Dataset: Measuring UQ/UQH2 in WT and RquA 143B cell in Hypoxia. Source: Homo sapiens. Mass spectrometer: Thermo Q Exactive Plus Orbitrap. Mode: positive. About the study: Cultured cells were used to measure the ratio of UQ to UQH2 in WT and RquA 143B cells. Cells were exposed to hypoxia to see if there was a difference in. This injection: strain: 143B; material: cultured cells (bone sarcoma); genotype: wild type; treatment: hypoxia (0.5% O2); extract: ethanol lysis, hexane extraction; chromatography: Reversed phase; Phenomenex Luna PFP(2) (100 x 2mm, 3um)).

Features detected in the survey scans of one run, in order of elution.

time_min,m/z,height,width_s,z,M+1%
1.59,850.497,3.9e4,2,1,50
1.59,845.535,3.7e4,2,-,-
1.60,828.661,5.7e4,2,-,-
1.60,791.643,4.6e4,1,-,-
1.60,863.640,4.4e4,2,-,-
1.60,825.662,1.1e5,39,-,-
1.60,724.527,5.4e4,13,-,-
1.60,828.681,5.9e4,3,-,-
1.60,717.566,4.4e4,3,-,-
1.60,750.525,7.1e4,4,-,-
1.60,827.698,5.0e4,1,-,-
1.60,846.523,4.9e4,4,1,71
1.60,849.653,3.7e4,3,-,-
1.61,781.056,3.9e4,6,-,-
1.61,867.668,3.4e4,7,-,-
1.61,844.523,5.0e4,1,-,-
1.62,708.556,5.1e4,5,-,-
1.62,804.570,3.9e4,2,-,-
1.62,760.876,1.5e5,67,-,-
1.62,731.591,1.1e5,2,-,-
1.62,848.646,6.8e4,4,-,-
1.62,844.538,5.4e4,2,-,-
1.62,741.550,5.0e4,21,-,-
1.62,866.662,4.5e4,3,-,-
1.62,784.042,3.4e4,2,-,-
1.62,728.562,5.7e4,2,-,-
1.62,827.696,6.6e4,2,-,-
1.62,826.654,6.0e4,1,-,-
1.62,751.547,5.2e4,11,-,-
1.62,876.546,3.8e4,7,-,-
1.62,807.600,1.2e5,13,-,-
1.62,740.544,1.0e5,23,-,-
1.62,728.558,6.9e4,5,-,-
1.62,851.672,5.5e4,5,-,-
1.62,788.052,4.0e4,8,-,-
1.63,679.508,3.9e4,8,-,-
1.63,830.562,3.5e4,6,-,-
1.63,826.677,5.6e4,1,-,-
1.64,664.448,1.1e5,6,-,-
1.64,863.653,3.5e4,1,-,-
1.64,850.494,3.9e4,5,-,-
1.64,636.497,5.1e4,4,-,-
1.64,861.511,4.7e4,3,-,-
1.65,761.215,5.1e4,22,-,-
1.65,829.687,4.3e4,7,-,-
1.65,866.663,4.2e4,2,-,-
1.65,826.655,5.1e4,1,-,-
1.65,828.675,5.4e4,1,-,-
1.66,889.566,3.4e4,2,-,-
1.66,731.591,1.1e5,2,-,-
1.66,863.637,4.0e4,1,-,-
1.66,849.650,3.7e4,1,-,-
1.66,843.665,6.4e4,7,-,-
1.67,664.444,6.4e4,1,-,-
1.68,802.646,1.5e5,1,-,-
1.68,887.559,9.2e4,30,-,-
1.68,866.679,5.2e4,1,-,-
1.68,640.638,4.2e4,9,-,-
1.68,851.671,4.9e4,8,-,-
1.69,850.673,9.2e4,27,-,-
1.69,863.649,5.3e4,2,-,-
1.69,842.677,1.4e5,11,-,-
1.69,741.542,3.8e4,2,-,-
1.69,728.552,6.1e4,1,-,-
1.69,827.688,5.3e4,3,-,-
1.70,860.484,5.7e4,1,-,-
1.70,765.572,5.3e4,2,-,-
1.70,858.594,4.3e4,12,-,-
1.70,844.534,4.3e4,2,-,-
1.70,849.658,4.4e4,1,-,-
1.70,708.556,4.6e4,7,-,-
1.71,843.659,6.8e4,4,-,-
1.71,664.459,5.5e4,4,-,-
1.71,888.566,5.2e4,4,-,-
1.71,631.624,9.9e4,1,-,-
1.71,633.638,9.3e4,1,1,36
1.71,664.447,7.7e4,1,-,-
1.71,601.522,7.4e4,1,-,-
1.71,620.438,3.9e4,1,-,-
1.72,866.663,5.7e4,4,-,-
1.72,765.575,5.3e4,4,-,-
1.72,600.607,3.6e4,10,-,-
1.72,731.581,8.7e4,1,-,-
1.72,727.542,4.9e4,1,-,-
1.72,889.577,3.5e4,2,-,-
1.73,629.543,1.0e5,25,-,-
1.73,860.485,6.6e4,1,-,-
1.73,746.325,5.1e4,2,-,-
1.73,760.957,4.9e4,1,-,-
1.73,758.219,3.6e4,17,-,-
1.73,848.644,5.9e4,2,-,-
1.74,786.486,5.8e4,3,-,-
1.74,828.675,5.5e4,4,-,-
1.74,827.695,5.4e4,4,-,-
1.75,826.678,7.0e4,8,-,-
1.75,860.483,5.6e4,1,-,-
1.75,731.586,1.0e5,4,-,-
1.75,636.498,4.9e4,5,-,-
1.75,849.650,4.0e4,2,-,-
1.75,876.552,3.7e4,2,-,-
